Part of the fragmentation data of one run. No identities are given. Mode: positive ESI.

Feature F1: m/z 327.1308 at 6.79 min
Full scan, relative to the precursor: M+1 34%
Intense [> 50 %]: m/z 110.069
Moderate [15–50 %]: m/z 70.062,70.067,84.040,98.980,102.054,156.070,156.083,222.074

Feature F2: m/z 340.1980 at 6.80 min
Intense [> 50 %]: m/z 138.058,281.104,281.133
Moderate [15–50 %]: m/z 112.043,136.057,153.990,176.074,193.107,211.069,235.124

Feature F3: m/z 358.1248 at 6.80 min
Intense [> 50 %]: m/z 104.104,184.066,341.102
Moderate [15–50 %]: m/z 148.062,176.987

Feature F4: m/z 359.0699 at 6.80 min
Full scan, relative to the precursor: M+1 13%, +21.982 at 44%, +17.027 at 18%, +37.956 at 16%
Intense [> 50 %]: m/z 176.987,194.990,205.059,250.091,254.069,296.085

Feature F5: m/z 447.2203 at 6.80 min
Intense [> 50 %]: m/z 447.223
Moderate [15–50 %]: m/z 70.067,71.083,116.063,203.136,203.154,249.108,273.114

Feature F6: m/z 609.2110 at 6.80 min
Intense [> 50 %]: m/z 388.115,582.255,591.221,591.258

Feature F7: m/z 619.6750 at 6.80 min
Intense [> 50 %]: m/z 104.053,181.087,543.963,602.253
Moderate [15–50 %]: m/z 201.098,201.112,229.100,308.136,398.184,443.176

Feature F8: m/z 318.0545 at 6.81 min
Intense [> 50 %]: m/z 136.070
Moderate [15–50 %]: m/z 70.066,110.067,112.038,130.055,178.057

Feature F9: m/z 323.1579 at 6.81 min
Intense [> 50 %]: m/z 166.070
Moderate [15–50 %]: m/z 84.042

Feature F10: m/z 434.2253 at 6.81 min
Intense [> 50 %]: m/z 204.142,434.219
Moderate [15–50 %]: m/z 129.094,147.106,398.211

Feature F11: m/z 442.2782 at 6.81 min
Intense [> 50 %]: m/z 442.282
Moderate [15–50 %]: m/z 169.138,175.118,197.128,293.017,343.212,345.220

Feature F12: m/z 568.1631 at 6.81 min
Intense [> 50 %]: m/z 199.991,391.029,391.057,413.086,550.233

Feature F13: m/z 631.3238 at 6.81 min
Intense [> 50 %]: m/z 216.003

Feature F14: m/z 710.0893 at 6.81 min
Intense [> 50 %]: m/z 363.025
Moderate [15–50 %]: m/z 250.084,392.013

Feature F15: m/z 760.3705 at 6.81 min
Intense [> 50 %]: m/z 760.380
Moderate [15–50 %]: m/z 505.120

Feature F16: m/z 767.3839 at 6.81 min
Intense [> 50 %]: m/z 767.359,767.409
Moderate [15–50 %]: m/z 767.195,767.265,767.308,767.670,767.682,767.725,767.748,767.861

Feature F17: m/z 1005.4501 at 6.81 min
Intense [> 50 %]: m/z 1005.452
Moderate [15–50 %]: m/z 873.345,987.461
Faint [≤ 15 %]: m/z 557.273,628.256,729.351,786.354,873.399,873.436,987.408

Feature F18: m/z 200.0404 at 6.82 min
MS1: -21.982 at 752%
Intense [> 50 %]: m/z 98.970,98.978,129.107
Moderate [15–50 %]: m/z 85.071,133.063

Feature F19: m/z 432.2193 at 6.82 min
Intense [> 50 %]: m/z 432.219
Moderate [15–50 %]: m/z 133.076,142.106,258.096,269.108,397.186,414.175

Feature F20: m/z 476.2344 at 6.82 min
Intense [> 50 %]: m/z 72.079,133.084,235.091
Moderate [15–50 %]: m/z 143.076,215.099,316.154,357.170

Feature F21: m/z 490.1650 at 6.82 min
Intense [> 50 %]: m/z 148.053,184.070,334.950,460.156

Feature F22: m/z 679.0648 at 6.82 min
Intense [> 50 %]: m/z 349.990,649.073

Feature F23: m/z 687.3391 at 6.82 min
Intense [> 50 %]: m/z 687.330
Moderate [15–50 %]: m/z 70.062,127.085,155.080,409.135

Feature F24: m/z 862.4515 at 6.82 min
Intense [> 50 %]: m/z 754.042

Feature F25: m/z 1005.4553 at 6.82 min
Intense [> 50 %]: m/z 1005.465
Moderate [15–50 %]: m/z 449.180,628.295,729.332,786.382,873.378,873.428,876.412,987.412,987.500

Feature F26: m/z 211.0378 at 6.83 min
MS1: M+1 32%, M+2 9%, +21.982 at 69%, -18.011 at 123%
Intense [> 50 %]: m/z 85.039
Moderate [15–50 %]: m/z 44.050,113.034

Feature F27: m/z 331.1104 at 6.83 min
Intense [> 50 %]: m/z 70.062
Moderate [15–50 %]: m/z 70.066,143.025

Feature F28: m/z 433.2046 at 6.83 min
Intense [> 50 %]: m/z 175.116,433.202
Moderate [15–50 %]: m/z 113.077,126.045,129.102,158.045,175.103,389.176,398.167,415.172

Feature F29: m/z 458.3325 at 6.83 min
Intense [> 50 %]: m/z 185.172
Moderate [15–50 %]: m/z 70.062,213.115,260.205

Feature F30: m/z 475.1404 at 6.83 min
Intense [> 50 %]: m/z 445.181
Moderate [15–50 %]: m/z 129.107,289.119,342.196

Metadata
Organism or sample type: Homo sapiens
Acquired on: ABI Sciex 6600 TripleTOF
Strain: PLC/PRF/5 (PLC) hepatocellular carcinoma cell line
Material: Cultured cells
Genotype: wild type
This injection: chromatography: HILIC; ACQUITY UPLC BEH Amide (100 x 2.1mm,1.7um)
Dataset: A Mammalian Conserved Circular RNA CircLARP2 Regulates Hepatocellular Carcinoma Metastasis and Lipid Metabolism (Part 1)
